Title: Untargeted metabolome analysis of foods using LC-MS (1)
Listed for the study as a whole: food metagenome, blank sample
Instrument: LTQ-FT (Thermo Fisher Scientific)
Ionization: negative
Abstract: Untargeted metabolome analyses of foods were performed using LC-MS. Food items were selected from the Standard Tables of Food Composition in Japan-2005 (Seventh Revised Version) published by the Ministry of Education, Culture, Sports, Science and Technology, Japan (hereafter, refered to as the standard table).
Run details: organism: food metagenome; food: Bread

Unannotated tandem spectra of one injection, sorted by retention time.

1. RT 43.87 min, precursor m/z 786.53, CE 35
top: 699.47. low: 279.39	281.34	283.29	417.21	419.25	437.42	764.33	765.02.

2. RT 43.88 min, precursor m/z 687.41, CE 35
top: 656.48. high: 657.47. mid: 668.45	669.51. low: 456.29	626.51	627.51	638.52	639.50.

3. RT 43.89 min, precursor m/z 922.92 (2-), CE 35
top: 829.32	998.58. high: 908.13	999.52. mid: 799.38	800.42	830.33	899.34	905.85	909.07. low: 695.14	758.37	763.40	847.61	902.23	958.58	980.78	1000.66.

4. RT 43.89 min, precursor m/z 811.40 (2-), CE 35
top: 689.65. high: 796.68. mid: 611.50	617.99	753.63. low: 491.00	547.64	602.96	626.28	653.94	680.68	681.81	695.49	716.62	744.31	774.71	1409.68	1410.60.

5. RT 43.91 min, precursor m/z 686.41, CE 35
top: 656.45. mid: 668.41. low: 456.32	626.55	638.57.

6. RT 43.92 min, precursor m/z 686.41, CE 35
top: 656.43. high: 657.46. mid: 668.41	669.45. low: 456.25	626.48	638.53.

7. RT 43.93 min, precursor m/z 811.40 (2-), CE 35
top: 689.63	796.70. mid: 611.39	695.70	753.52. low: 617.82	626.62	654.21	660.18	661.08	680.64	681.97	716.79	738.63	774.76	1108.50	1409.75	1410.61.

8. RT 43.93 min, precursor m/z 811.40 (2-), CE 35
top: 689.62. high: 796.67. mid: 611.53	618.04	690.52	695.71	797.50. low: 547.57	626.35	627.00	660.62	682.29	738.73	744.72	745.96	753.86	802.60	1409.79.

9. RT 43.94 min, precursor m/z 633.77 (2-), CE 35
top: 420.28	829.33. high: 619.11	830.34. mid: 421.37	615.64	625.08	847.47. low: 222.19	589.36	590.40	616.49	799.38	800.38	811.33	812.48	848.41	864.36.

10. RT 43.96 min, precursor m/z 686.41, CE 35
top: 656.45. mid: 668.49. low: 456.26	626.45	638.50.

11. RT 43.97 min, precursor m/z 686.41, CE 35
top: 656.47. high: 657.46. mid: 668.45	669.51. low: 456.30	626.51	627.52	638.48.

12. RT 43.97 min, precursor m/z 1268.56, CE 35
top: 1250.44. mid: 829.31. low: 749.42	799.40	1220.56	1232.33	1238.42.

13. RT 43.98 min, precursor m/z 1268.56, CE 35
top: 1250.51	1251.44. mid: 829.37. low: 749.36	750.41	830.38	847.32	1220.53	1221.48	1232.47.

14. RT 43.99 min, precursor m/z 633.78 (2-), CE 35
top: 420.32	829.34. high: 619.06	830.43. mid: 421.30	625.02	799.32. low: 222.06	290.20	589.50	610.04	616.29	800.32	811.33	812.43	846.85	847.52	864.40.

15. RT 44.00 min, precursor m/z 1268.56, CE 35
top: 1250.46. mid: 829.30. low: 749.39	799.40	1220.49	1232.39.

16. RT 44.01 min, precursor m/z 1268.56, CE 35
top: 1250.48. high: 1251.46. mid: 829.33. low: 749.35	799.44	830.35	1220.44	1221.48	1232.51	1233.43.

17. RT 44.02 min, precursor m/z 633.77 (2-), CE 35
top: 420.31	829.36. high: 619.10	830.35. mid: 421.36	625.10	799.37. low: 222.11	290.25	610.07	615.81	616.45	800.47	811.35	812.42	847.43	848.24	864.30.

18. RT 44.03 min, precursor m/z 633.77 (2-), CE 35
top: 420.30	829.38. high: 619.05	625.03	830.32. mid: 421.29	799.37. low: 222.13	290.21	404.42	616.17	620.00	800.34	811.29	831.36	847.26	848.41	864.46.

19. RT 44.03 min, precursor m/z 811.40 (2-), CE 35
top: 689.59. high: 796.63. mid: 611.58	617.71	626.46	744.60. low: 547.54	595.71	602.95	618.52	625.14	654.06	660.16	682.34	695.73	746.14	753.28	1409.67.

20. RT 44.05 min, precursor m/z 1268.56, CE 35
top: 1250.46. mid: 829.35. low: 749.43	799.33	1220.43	1232.45.

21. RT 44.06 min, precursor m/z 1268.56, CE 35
top: 1250.49	1251.45. mid: 829.33. low: 749.41	750.52	799.36	830.31	847.36	1220.42	1221.52	1232.42	1233.55.

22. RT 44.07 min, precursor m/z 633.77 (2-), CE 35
top: 420.32	829.35. high: 619.11	625.07	830.38. mid: 421.37	799.36	831.52. low: 222.10	610.14	616.11	620.03	626.01	800.46	811.27	812.52	847.43	848.44.

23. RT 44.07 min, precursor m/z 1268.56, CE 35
top: 1251.43. high: 1252.48. mid: 830.35. low: 749.35	750.39	829.35	831.42	1221.50	1233.47	1234.58.

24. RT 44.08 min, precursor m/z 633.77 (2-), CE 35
top: 420.31	619.27	829.34	830.35. high: 421.28	625.28. mid: 620.02	799.30	800.33	831.44. low: 222.15	422.25	616.24	625.94	812.39	847.31	848.38	864.31.

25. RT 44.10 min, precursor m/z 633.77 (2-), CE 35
top: 420.30	829.35. high: 619.03	830.38. mid: 421.25	620.03	624.83	625.44	799.38. low: 222.23	616.19	800.37	811.29	812.44	831.37	847.46	848.46	864.44.

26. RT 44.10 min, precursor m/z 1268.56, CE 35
top: 1251.48	1252.54. mid: 830.37. low: 749.33	750.38	751.40	800.39	829.51	831.45	848.33	1221.60	1222.61	1233.60	1234.61	1240.56.

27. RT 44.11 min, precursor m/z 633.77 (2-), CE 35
top: 420.33	619.23	829.36	830.34. high: 421.27	625.25. mid: 616.49	620.03	625.92	800.32	831.29	848.40. low: 222.23	404.25	422.39	799.35	811.41	847.40.

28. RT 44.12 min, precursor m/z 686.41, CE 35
top: 657.39. high: 658.44. mid: 669.40	670.39. low: 627.50	639.47.

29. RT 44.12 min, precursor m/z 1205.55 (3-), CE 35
top: 1185.14	1190.88. mid: 1174.78	1176.33	1178.78	1180.93	1184.20	1187.40	1190.20. low: 905.25	1113.45	1142.73	1146.26	1152.37	1160.52	1161.28	1170.27	1189.30.

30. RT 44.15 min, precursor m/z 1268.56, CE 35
top: 1251.42	1252.43. mid: 830.44. low: 749.29	750.34	829.39	831.34	847.60	1221.52	1222.47	1233.60	1234.60	1248.02.
